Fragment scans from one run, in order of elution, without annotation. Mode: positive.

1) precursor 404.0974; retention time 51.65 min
Ion m/z | Relative
:-: | :-:
152.0377 | 3
187.8605 | 3
199.1566 | 3
234.8935 | 4
248.8791 | 4
335.2280 | 4
339.2183 | 6
340.2209 | 10
346.0130 | 4
364.2745 | 3
370.2414 | 19
371.2446 | 62
372.2469 | 100
385.2318 | 3
385.2607 | 4
386.0861 | 6
386.2796 | 12
396.6682 | 3

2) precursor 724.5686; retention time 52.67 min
Ion m/z | Relative
:-: | :-:
213.2684 | 2
240.1266 | 2
240.9663 | 2
293.2019 | 3
400.9406 | 2
498.4599 | 2
505.1031 | 15
506.1061 | 30
514.3320 | 2
523.1135 | 49
524.1171 | 100
582.2607 | 2
616.1713 | 5
618.2653 | 2
632.4578 | 2
650.9049 | 3
692.8314 | 2
706.2006 | 4
712.7998 | 2

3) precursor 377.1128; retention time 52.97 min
Ion m/z | Relative
:-: | :-:
303.0396 | 3
321.0506 | 13
331.0714 | 20
349.0817 | 100
377.1130 | 54

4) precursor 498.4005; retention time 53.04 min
Ion m/z | Relative
:-: | :-:
155.1063 | 3
170.1874 | 3
176.9408 | 3
234.9694 | 3
297.0403 | 5
298.0429 | 9
299.3115 | 3
375.1930 | 4
404.0776 | 4
405.0818 | 11
431.0766 | 3
453.3451 | 26
480.1288 | 100
481.1049 | 5
481.3398 | 11

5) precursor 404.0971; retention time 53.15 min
Ion m/z | Relative
:-: | :-:
171.9174 | 2
201.8463 | 2
233.7328 | 2
238.1373 | 2
259.1607 | 3
296.8758 | 2
330.8063 | 2
338.2159 | 9
339.2187 | 14
340.2210 | 17
343.7085 | 2
359.0580 | 8
369.2381 | 6
370.2419 | 17
371.2444 | 99
372.2468 | 100
375.8653 | 2
385.2611 | 4
386.0657 | 6
386.0857 | 3
386.2623 | 8
395.2770 | 8

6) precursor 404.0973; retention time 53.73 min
Ion m/z | Relative
:-: | :-:
117.8800 | 2
130.0468 | 2
134.1586 | 2
172.0137 | 2
188.9320 | 3
298.9342 | 3
319.2647 | 2
337.2132 | 3
338.2156 | 5
339.2179 | 16
339.2686 | 2
340.2204 | 10
346.3827 | 3
359.0589 | 10
359.2072 | 5
369.2382 | 6
370.2421 | 20
371.2444 | 100
372.2470 | 72
385.2596 | 4
386.0857 | 6
395.2779 | 9

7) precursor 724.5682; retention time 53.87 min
Ion m/z | Relative
:-: | :-:
230.8311 | 3
256.0046 | 3
337.2056 | 4
360.7584 | 3
406.3577 | 3
453.3273 | 3
464.6733 | 3
505.1009 | 8
506.1059 | 32
523.1129 | 39
524.1168 | 100
567.4073 | 3
616.1711 | 16
617.1681 | 3
627.7892 | 3
679.4103 | 7
706.1999 | 5
708.5621 | 4
717.0764 | 3
721.4042 | 4

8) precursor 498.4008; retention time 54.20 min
Ion m/z | Relative
:-: | :-:
151.0286 | 1
186.0639 | 1
215.1278 | 23
232.8261 | 1
233.7762 | 1
259.1540 | 4
303.1797 | 4
343.3841 | 2
347.2068 | 9
391.2333 | 4
395.3997 | 1
413.6972 | 2
435.2593 | 100
450.1056 | 1
453.1572 | 1
453.2693 | 47
453.3440 | 12
470.3593 | 1
480.1275 | 14
480.3488 | 2
481.1058 | 2
481.3397 | 3

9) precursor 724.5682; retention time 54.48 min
Ion m/z | Relative
:-: | :-:
272.3391 | 5
274.8661 | 5
286.1309 | 5
322.7316 | 5
429.1642 | 6
439.8422 | 5
505.1070 | 11
506.1070 | 38
518.1774 | 6
523.1134 | 46
524.1176 | 100
561.1761 | 4
611.1555 | 6
616.1716 | 17
666.4962 | 4
668.9099 | 5
676.5789 | 5
680.4829 | 5
706.2037 | 7
706.4531 | 8

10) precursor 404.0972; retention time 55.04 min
Ion m/z | Relative
:-: | :-:
106.9351 | 4
117.9945 | 7
136.9317 | 4
159.1009 | 4
204.0640 | 4
218.0179 | 4
317.9139 | 4
327.1708 | 4
338.2165 | 6
339.2189 | 19
340.2216 | 14
344.3303 | 4
359.0592 | 21
365.4148 | 5
369.2395 | 7
370.2420 | 20
371.2441 | 100
372.2468 | 89
386.0651 | 14
386.2309 | 7
386.2776 | 5
395.2761 | 11

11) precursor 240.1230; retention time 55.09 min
Ion m/z | Relative
:-: | :-:
73.0618 | 4
88.0854 | 4
88.9181 | 4
123.0651 | 4
136.0058 | 9
151.8381 | 5
177.8552 | 5
193.9581 | 6
195.1226 | 52
202.7896 | 5
221.9610 | 15
222.1127 | 10
222.9454 | 10
222.9930 | 100
223.9770 | 55
227.2112 | 4

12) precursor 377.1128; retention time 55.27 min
Ion m/z | Relative
:-: | :-:
303.0395 | 3
321.0507 | 12
331.0714 | 19
349.0817 | 100
377.1131 | 49

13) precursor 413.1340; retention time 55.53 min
Ion m/z | Relative
:-: | :-:
122.9002 | 3
156.8650 | 3
160.0555 | 2
174.0854 | 2
306.0768 | 4
341.2522 | 4
368.0769 | 19
369.0798 | 95
369.1259 | 5
378.1160 | 11
386.0713 | 5
387.0708 | 3
395.0659 | 10
395.2762 | 5
395.7788 | 5
396.0693 | 37
396.1273 | 100
396.2840 | 6
397.0700 | 4
404.2815 | 20
404.7841 | 36
405.2862 | 7

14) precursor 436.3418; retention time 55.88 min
Ion m/z | Relative
:-: | :-:
182.1538 | 2
209.1649 | 20
210.1489 | 17
210.1683 | 5
211.1522 | 4
226.1915 | 47
227.1949 | 13
228.1594 | 4
308.2697 | 2
309.2537 | 3
310.2577 | 1
318.2177 | 1
325.2958 | 2
326.2801 | 3
335.2439 | 5
336.2281 | 100
337.2315 | 45
417.3223 | 32
418.3258 | 20
436.3363 | 9

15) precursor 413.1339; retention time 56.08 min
Ion m/z | Relative
:-: | :-:
101.1088 | 2
150.0843 | 3
194.0462 | 2
214.1606 | 2
263.0691 | 3
304.0226 | 3
306.0772 | 3
306.2723 | 3
368.0764 | 11
369.0798 | 100
378.1167 | 11
383.0009 | 3
386.0652 | 4
395.0667 | 16
395.7792 | 6
396.0694 | 51
396.1271 | 97
396.3359 | 3
397.0690 | 4
404.2817 | 14
404.7845 | 25
405.2876 | 10

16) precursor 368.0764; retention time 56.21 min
Ion m/z | Relative
:-: | :-:
210.1488 | 5
227.1754 | 2
228.1595 | 3
242.1750 | 4
322.0343 | 2
323.0379 | 1
337.2122 | 65
350.0659 | 98
351.0693 | 100
368.0773 | 1

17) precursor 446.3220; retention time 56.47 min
Ion m/z | Relative
:-: | :-:
113.9808 | 7
117.9950 | 7
151.1526 | 5
156.1380 | 7
160.0832 | 6
217.8596 | 8
219.1597 | 6
229.9016 | 7
253.8399 | 7
255.2473 | 8
321.9575 | 6
365.2324 | 8
381.7922 | 7
383.0862 | 15
403.0663 | 9
428.0396 | 27
429.0485 | 100
430.0878 | 8

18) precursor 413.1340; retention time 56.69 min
Ion m/z | Relative
:-: | :-:
174.0182 | 5
280.7507 | 3
280.7581 | 3
306.0756 | 5
325.9787 | 3
341.2517 | 3
368.0755 | 19
369.0797 | 76
369.1265 | 5
378.1164 | 12
385.0853 | 3
386.0839 | 6
394.4628 | 3
395.0666 | 12
395.7777 | 4
396.0695 | 98
396.1272 | 100
396.2805 | 3
397.0704 | 11
404.2837 | 5
404.7847 | 24
405.2855 | 9

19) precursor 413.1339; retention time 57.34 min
Ion m/z | Relative
:-: | :-:
120.9525 | 2
127.9979 | 2
161.0532 | 2
175.0010 | 2
221.1710 | 2
292.0827 | 2
305.0218 | 3
306.0753 | 4
313.9786 | 2
328.0927 | 2
351.1808 | 3
368.0762 | 19
369.0797 | 96
378.1169 | 10
391.9783 | 3
395.0657 | 7
395.7803 | 10
396.0692 | 39
396.1269 | 100
404.2825 | 14
404.7840 | 36
405.2860 | 6

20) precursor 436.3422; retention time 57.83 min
Ion m/z | Relative
:-: | :-:
182.1539 | 2
209.1648 | 23
210.1489 | 18
210.1683 | 6
211.1522 | 4
226.1915 | 49
227.1748 | 1
227.1948 | 15
228.1596 | 4
229.1634 | 1
308.2696 | 1
309.2535 | 3
310.2571 | 1
325.2973 | 1
326.2805 | 2
335.2441 | 5
336.2282 | 100
337.2316 | 52
417.3223 | 32
418.3257 | 24
436.3359 | 8

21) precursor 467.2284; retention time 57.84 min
Ion m/z | Relative
:-: | :-:
209.1647 | 2
210.1492 | 4
238.8750 | 1
241.1552 | 2
244.2014 | 2
266.0558 | 1
336.2282 | 8
337.2120 | 22
340.2601 | 2
354.2387 | 20
421.9966 | 4
423.0645 | 7
431.3007 | 2
439.0546 | 6
440.0077 | 2
449.0404 | 4
449.0775 | 9
449.3123 | 100
449.3475 | 6
450.0252 | 4
450.0757 | 3
450.2958 | 5

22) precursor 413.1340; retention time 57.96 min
Ion m/z | Relative
:-: | :-:
136.0054 | 3
175.0025 | 4
276.9351 | 3
305.1163 | 3
306.0765 | 4
325.9965 | 3
368.0761 | 14
369.0797 | 99
369.1257 | 5
369.1853 | 3
378.1176 | 10
386.0670 | 5
386.0815 | 4
395.0668 | 8
396.0692 | 49
396.1270 | 100
396.2816 | 3
397.0729 | 6
404.2822 | 10
404.7843 | 31
405.2870 | 10
413.1319 | 6

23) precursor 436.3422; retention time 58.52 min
Ion m/z | Relative
:-: | :-:
166.1591 | 1
182.1539 | 2
209.1648 | 21
210.1488 | 19
210.1683 | 6
211.1523 | 3
226.1915 | 52
227.1948 | 13
228.1595 | 4
308.2695 | 2
309.2538 | 3
325.2953 | 1
326.2800 | 2
335.2439 | 5
336.2281 | 100
337.2316 | 46
417.3222 | 34
418.3258 | 22
436.3362 | 8

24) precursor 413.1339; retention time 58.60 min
Ion m/z | Relative
:-: | :-:
100.0993 | 2
116.1283 | 2
175.0024 | 2
205.7903 | 3
265.7586 | 3
281.9401 | 2
306.0760 | 7
341.9060 | 3
368.0763 | 13
369.0799 | 100
369.1259 | 7
378.1168 | 13
388.6692 | 2
395.0657 | 4
395.7799 | 6
396.0694 | 37
396.1273 | 97
397.0691 | 5
404.2826 | 10
404.7842 | 29
405.2873 | 11
413.1316 | 4

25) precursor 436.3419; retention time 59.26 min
Ion m/z | Relative
:-: | :-:
182.1541 | 3
209.1648 | 23
210.1488 | 18
210.1682 | 7
211.1523 | 4
226.1915 | 51
227.1746 | 1
227.1948 | 14
228.1594 | 5
229.1626 | 1
308.2696 | 1
309.2537 | 2
310.2574 | 1
318.2176 | 1
325.2950 | 1
326.2804 | 3
335.2440 | 5
336.2281 | 100
337.2316 | 52
417.3222 | 31
418.3257 | 23
436.3362 | 7

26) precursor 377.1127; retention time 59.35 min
Ion m/z | Relative
:-: | :-:
303.0397 | 2
321.0507 | 13
331.0714 | 20
349.0818 | 100
377.1132 | 47

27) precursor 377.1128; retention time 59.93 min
Ion m/z | Relative
:-: | :-:
303.0394 | 3
321.0507 | 13
331.0714 | 20
349.0817 | 100
377.1131 | 50

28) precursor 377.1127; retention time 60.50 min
Ion m/z | Relative
:-: | :-:
303.0398 | 2
321.0507 | 12
331.0714 | 19
349.0817 | 100
377.1131 | 41

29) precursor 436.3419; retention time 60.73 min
Ion m/z | Relative
:-: | :-:
182.1539 | 2
209.1648 | 25
210.1489 | 23
210.1682 | 7
211.1521 | 5
226.1914 | 53
227.1948 | 18
228.1596 | 6
229.1625 | 1
309.2535 | 2
309.2730 | 1
310.2587 | 1
325.2969 | 1
326.2790 | 2
335.2440 | 5
336.2281 | 100
337.2316 | 71
355.8782 | 1
357.8769 | 2
417.3224 | 29
418.3258 | 32
436.3365 | 4

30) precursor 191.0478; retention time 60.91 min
Ion m/z | Relative
:-: | :-:
50.0699 | 3
79.8766 | 2
87.0663 | 2
91.9155 | 3
116.9475 | 3
116.9875 | 4
116.9955 | 4
129.9585 | 10
141.1264 | 3
144.9819 | 9
145.0272 | 8
145.9899 | 100
149.0955 | 3
164.0007 | 3
173.0956 | 3
175.0488 | 29

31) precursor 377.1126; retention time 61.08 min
Ion m/z | Relative
:-: | :-:
303.0395 | 3
321.0506 | 12
331.0713 | 19
349.0817 | 100
377.1131 | 38

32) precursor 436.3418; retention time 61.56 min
Ion m/z | Relative
:-: | :-:
182.1539 | 2
209.1648 | 22
210.1488 | 19
210.1682 | 7
211.1521 | 4
226.1914 | 50
227.1747 | 1
227.1948 | 16
228.1593 | 4
308.2688 | 2
309.2535 | 3
325.2959 | 2
326.2804 | 3
335.2440 | 6
336.2281 | 100
337.2315 | 58
391.3425 | 1
417.3223 | 31
418.3257 | 25
436.3361 | 6

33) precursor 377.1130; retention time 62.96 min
Ion m/z | Relative
:-: | :-:
303.0397 | 2
321.0506 | 12
331.0713 | 19
349.0817 | 100
377.1131 | 38

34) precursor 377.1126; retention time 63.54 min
Ion m/z | Relative
:-: | :-:
303.0397 | 3
321.0507 | 12
331.0714 | 19
349.0817 | 100
377.1131 | 41

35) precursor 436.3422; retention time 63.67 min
Ion m/z | Relative
:-: | :-:
166.1588 | 1
182.1539 | 2
209.1649 | 21
210.1488 | 17
210.1683 | 6
211.1522 | 4
226.1915 | 49
227.1949 | 14
228.1595 | 4
229.1622 | 1
308.2703 | 1
309.2539 | 3
310.2561 | 1
318.2184 | 1
325.2961 | 2
326.2797 | 2
335.2442 | 6
336.2281 | 100
337.2316 | 51
417.3222 | 30
418.3257 | 21
436.3361 | 6

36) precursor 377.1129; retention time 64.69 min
Ion m/z | Relative
:-: | :-:
303.0396 | 3
321.0507 | 11
331.0713 | 19
349.0817 | 100
377.1132 | 39

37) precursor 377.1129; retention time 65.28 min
Ion m/z | Relative
:-: | :-:
303.0397 | 2
321.0506 | 12
331.0714 | 20
349.0817 | 100
377.1131 | 38

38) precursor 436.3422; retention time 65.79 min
Ion m/z | Relative
:-: | :-:
166.1600 | 1
182.1538 | 3
209.1649 | 23
210.1489 | 20
210.1683 | 9
211.1523 | 6
226.1914 | 53
227.1949 | 22
228.1589 | 4
229.1631 | 2
308.2688 | 2
309.2538 | 3
310.2567 | 1
325.2956 | 2
326.2805 | 3
335.2442 | 5
336.2281 | 100
337.2316 | 72
392.3434 | 1
417.3222 | 30
418.3258 | 33
436.3360 | 5

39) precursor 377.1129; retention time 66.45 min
Ion m/z | Relative
:-: | :-:
303.0395 | 2
321.0506 | 12
331.0713 | 19
349.0817 | 100
377.1131 | 41

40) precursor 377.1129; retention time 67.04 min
Ion m/z | Relative
:-: | :-:
303.0397 | 3
321.0506 | 11
331.0713 | 19
349.0817 | 100
377.1131 | 39

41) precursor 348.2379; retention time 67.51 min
Ion m/z | Relative
:-: | :-:
136.0616 | 2
267.8662 | 2
269.8645 | 2
285.1696 | 4
303.0399 | 26
303.1800 | 6
306.0399 | 1
320.0200 | 1
321.0506 | 100
331.0712 | 23
339.2508 | 2
339.7433 | 2

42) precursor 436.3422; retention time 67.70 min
Ion m/z | Relative
:-: | :-:
182.1540 | 2
209.1648 | 22
210.1489 | 15
210.1682 | 8
211.1523 | 5
226.1915 | 50
227.1948 | 15
228.1595 | 4
229.1633 | 1
308.2700 | 2
309.2537 | 2
325.2955 | 1
326.2805 | 2
335.2440 | 5
336.2281 | 100
337.2316 | 56
417.3223 | 30
418.3258 | 24
436.3364 | 5

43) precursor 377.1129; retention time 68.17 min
Ion m/z | Relative
:-: | :-:
303.0396 | 3
321.0506 | 12
331.0714 | 19
349.0817 | 100
377.1131 | 45

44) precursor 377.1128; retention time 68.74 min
Ion m/z | Relative
:-: | :-:
303.0395 | 3
321.0507 | 13
331.0713 | 20
349.0817 | 100
377.1131 | 46

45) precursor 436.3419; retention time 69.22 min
Ion m/z | Relative
:-: | :-:
182.1540 | 2
209.1649 | 22
210.1489 | 16
210.1683 | 6
211.1523 | 5
226.1915 | 52
227.1949 | 13
228.1593 | 4
229.1629 | 1
308.2701 | 1
309.2541 | 3
325.2956 | 1
326.2805 | 3
335.2442 | 5
336.2281 | 100
337.2316 | 51
391.3432 | 1
417.3223 | 33
418.3258 | 21
436.3361 | 7

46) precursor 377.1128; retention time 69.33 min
Ion m/z | Relative
:-: | :-:
303.0396 | 2
321.0506 | 12
331.0713 | 20
349.0817 | 100
377.1131 | 39

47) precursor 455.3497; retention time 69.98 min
Ion m/z | Relative
:-: | :-:
209.1648 | 21
210.1486 | 4
210.1682 | 21
211.1522 | 4
211.1717 | 3
226.1913 | 7
227.1948 | 8
228.1597 | 1
327.2834 | 2
336.2282 | 7
337.2317 | 18
338.2343 | 6
344.3105 | 2
418.3260 | 6
419.3290 | 3
427.0558 | 4
427.0924 | 4
435.3326 | 5
436.3362 | 90
437.3393 | 100
455.3498 | 17

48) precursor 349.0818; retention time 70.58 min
Ion m/z | Relative
:-: | :-:
303.0400 | 27
306.0392 | 2
321.0506 | 100
331.0713 | 24
349.0818 | 29

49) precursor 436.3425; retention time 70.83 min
Ion m/z | Relative
:-: | :-:
182.1540 | 2
209.1649 | 24
210.1488 | 20
210.1683 | 9
211.1521 | 6
226.1915 | 56
227.1949 | 23
228.1595 | 5
229.1632 | 2
308.2703 | 1
309.2538 | 2
309.2719 | 1
310.2575 | 2
325.2959 | 2
326.2800 | 3
335.2441 | 5
336.2282 | 100
337.2317 | 81
417.3222 | 29
418.3258 | 38
436.3362 | 7

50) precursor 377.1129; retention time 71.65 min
Ion m/z | Relative
:-: | :-:
303.0395 | 2
321.0506 | 11
331.0713 | 19
349.0817 | 100
377.1131 | 31

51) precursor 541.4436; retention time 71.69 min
Ion m/z | Relative
:-: | :-:
164.1192 | 4
201.1024 | 100
203.9857 | 4
294.9052 | 5
302.0201 | 5
326.0369 | 4
367.2996 | 4
424.1083 | 5
437.9844 | 5
453.3431 | 20
459.9833 | 4
461.0040 | 4
486.6515 | 4
496.1227 | 10
523.1133 | 55
524.1154 | 7
525.8992 | 4

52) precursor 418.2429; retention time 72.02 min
Ion m/z | Relative
:-: | :-:
148.9168 | 2
161.8807 | 1
190.9130 | 1
192.1379 | 2
209.1649 | 12
210.1487 | 2
210.1687 | 2
213.0601 | 1
234.8106 | 2
240.1713 | 1
243.9210 | 1
309.2536 | 5
317.2334 | 2
318.2174 | 3
335.2439 | 21
336.2487 | 6
363.0139 | 2
373.1858 | 100
383.3254 | 1

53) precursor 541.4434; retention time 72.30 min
Ion m/z | Relative
:-: | :-:
156.8364 | 3
198.1022 | 4
201.1030 | 100
217.7994 | 3
258.2689 | 3
272.2249 | 3
287.9792 | 4
315.9318 | 4
340.9112 | 4
394.1033 | 4
407.6948 | 3
408.1601 | 3
431.5279 | 4
448.0664 | 4
453.3459 | 16
496.1262 | 6
496.3945 | 12
523.1150 | 77
523.3858 | 5
524.1193 | 5

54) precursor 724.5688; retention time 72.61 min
Ion m/z | Relative
:-: | :-:
201.7915 | 5
236.2278 | 5
250.0722 | 6
270.3168 | 5
282.2366 | 5
284.3115 | 5
327.0266 | 6
408.2863 | 5
408.8103 | 5
505.1042 | 14
506.1070 | 22
523.1140 | 50
524.1174 | 100
538.0287 | 5
587.9460 | 7
595.1467 | 5
608.5671 | 8
616.1722 | 23
684.6037 | 9
693.9245 | 5
695.3357 | 6

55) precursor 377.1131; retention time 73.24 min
Ion m/z | Relative
:-: | :-:
303.0399 | 2
321.0507 | 12
331.0714 | 20
349.0818 | 100
377.1133 | 31

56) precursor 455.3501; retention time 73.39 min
Ion m/z | Relative
:-: | :-:
209.1649 | 18
210.1487 | 4
210.1682 | 18
211.1522 | 4
211.1717 | 2
226.1915 | 6
227.1948 | 6
326.2800 | 1
327.2838 | 2
336.2282 | 6
337.2316 | 17
338.2346 | 5
344.3100 | 2
418.3261 | 5
419.3287 | 3
427.0555 | 3
427.0917 | 3
435.3326 | 5
436.3363 | 78
437.3392 | 100
455.3497 | 15

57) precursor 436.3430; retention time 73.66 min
Ion m/z | Relative
:-: | :-:
182.1543 | 2
209.1649 | 22
210.1488 | 21
210.1684 | 13
211.1524 | 9
226.1915 | 49
227.1949 | 29
228.1594 | 4
229.1635 | 3
309.2527 | 3
309.2724 | 2
310.2577 | 2
325.2953 | 2
326.2795 | 3
327.2828 | 1
335.2451 | 4
336.2283 | 84
337.2317 | 100
391.3442 | 1
417.3223 | 20
418.3259 | 44
436.3369 | 6

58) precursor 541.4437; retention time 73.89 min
Ion m/z | Relative
:-: | :-:
194.2122 | 4
201.1024 | 100
221.8052 | 4
241.0531 | 4
254.9500 | 5
258.7274 | 5
334.2662 | 5
409.0553 | 5
453.3448 | 16
482.7437 | 5
514.1997 | 5
523.1140 | 72
524.1157 | 11

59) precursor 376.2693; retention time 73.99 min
Ion m/z | Relative
:-: | :-:
303.0399 | 3
313.2009 | 1
321.0506 | 12
331.0714 | 18
331.2113 | 2
349.0818 | 100

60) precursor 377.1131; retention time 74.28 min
Ion m/z | Relative
:-: | :-:
303.0397 | 3
321.0506 | 12
331.0713 | 18
349.0817 | 100
377.1131 | 33

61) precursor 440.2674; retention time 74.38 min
Ion m/z | Relative
:-: | :-:
120.9956 | 2
167.1792 | 1
193.0166 | 19
202.0499 | 4
211.0272 | 25
265.0612 | 2
306.1319 | 1
359.1785 | 1
377.1071 | 1
377.1994 | 100
394.0802 | 2
395.0658 | 9
395.1242 | 37
395.2096 | 5
411.0992 | 2
412.0720 | 3
412.0944 | 24
413.0765 | 35
413.7217 | 1
422.1135 | 22
423.1164 | 3
423.1735 | 2

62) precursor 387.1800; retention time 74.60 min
Ion m/z | Relative
:-: | :-:
227.1753 | 2
228.1594 | 1
242.1751 | 1
247.0563 | 1
259.2018 | 1
281.1018 | 2
331.1307 | 2
337.2121 | 22
355.2226 | 29
369.0797 | 4
369.2383 | 100
369.3124 | 7

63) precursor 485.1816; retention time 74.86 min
Ion m/z | Relative
:-: | :-:
136.9612 | 8
193.9302 | 8
244.2025 | 13
302.1961 | 33
311.7568 | 9
337.2121 | 52
342.3607 | 8
350.9041 | 8
354.2390 | 44
355.2228 | 25
358.2711 | 20
385.2699 | 8
420.2933 | 8
424.3312 | 8
439.3266 | 37
440.1235 | 26
440.3303 | 32
449.3141 | 19
467.0866 | 33
467.3224 | 100
468.1211 | 12
468.3064 | 63

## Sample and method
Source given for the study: environmental samples
Instrument: LTQ Orbitrap Velos Pro
Preparation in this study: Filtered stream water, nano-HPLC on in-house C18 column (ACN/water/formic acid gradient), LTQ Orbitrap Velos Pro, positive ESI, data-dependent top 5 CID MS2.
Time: day 14
Health: hydraulic fracturing impacted
Setting: Laurel stream
Microcosm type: abiotic
Treatment: DBNPA biocide
Material: stream water
Study: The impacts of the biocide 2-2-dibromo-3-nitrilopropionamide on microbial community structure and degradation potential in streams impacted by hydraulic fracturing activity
